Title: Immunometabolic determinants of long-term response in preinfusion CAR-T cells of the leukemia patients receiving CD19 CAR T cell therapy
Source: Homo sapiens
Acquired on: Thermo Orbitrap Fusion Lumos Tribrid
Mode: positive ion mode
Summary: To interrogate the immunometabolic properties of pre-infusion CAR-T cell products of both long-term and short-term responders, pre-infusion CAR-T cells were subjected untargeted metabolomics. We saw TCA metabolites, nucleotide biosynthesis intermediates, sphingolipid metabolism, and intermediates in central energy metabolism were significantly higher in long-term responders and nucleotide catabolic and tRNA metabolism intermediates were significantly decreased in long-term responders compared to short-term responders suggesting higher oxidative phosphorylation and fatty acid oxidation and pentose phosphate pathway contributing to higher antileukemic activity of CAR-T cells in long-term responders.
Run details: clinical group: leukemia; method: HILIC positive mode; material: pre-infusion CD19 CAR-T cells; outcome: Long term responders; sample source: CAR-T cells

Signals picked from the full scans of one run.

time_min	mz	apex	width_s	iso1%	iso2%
0.86	780.5932	5.1e5	3	89	-
0.86	751.5721	5.1e5	4	88	-
0.87	472.3399	1.1e6	3	-	-
0.87	581.3659	9.6e5	4	32	-
0.87	693.5307	9.3e5	4	77	-
0.87	617.4371	8.3e5	4	26	-
0.87	635.4890	8.0e5	4	75	-
0.87	606.4685	7.0e5	4	61	-
0.87	722.5514	7.0e5	3	84	-
0.87	664.5099	6.7e5	4	110	-
0.87	299.1620	6.6e5	4	-	-
0.87	110.0710	5.6e5	5	-	-
0.87	548.4268	5.4e5	4	-	-
0.87	577.4454	5.2e5	3	91	-
0.87	287.1855	3.6e5	4	-	-
0.87	681.5200	1.3e5	3	-	-
0.88	376.3059	1.4e6	4	-	-
0.88	267.1720	1.1e6	3	-	-
0.88	487.3261	8.2e5	4	36	-
0.88	683.3473	7.6e5	3	30	-
0.88	567.3508	7.5e5	2	-	-
0.88	101.0597	7.4e5	4	-	-
0.88	603.4215	7.3e5	2	-	-
0.88	558.1229	7.2e5	4	-	-
0.88	525.1803	5.2e5	5	-	-
0.88	98.9841	4.6e5	7	-	-
0.88	542.2062	3.4e5	2	-	-
0.88	554.4615	3.2e5	3	-	-
0.88	615.3375	3.1e5	8	-	-
0.88	383.3310	2.5e5	5	-	-
0.88	323.1857	2.3e5	2	-	-
0.89	140.1069	1.5e6	5	-	-
0.89	750.4631	1.3e6	2	52	-
0.89	273.2062	1.2e6	2	-	-
0.89	369.1825	9.1e5	2	-	-
0.89	366.3730	7.5e5	5	-	-
0.89	149.0234	7.4e5	6	-	-
0.89	201.1123	6.1e5	4	-	-
0.89	255.1955	5.5e5	2	-	-
0.89	111.0440	4.9e5	5	-	-
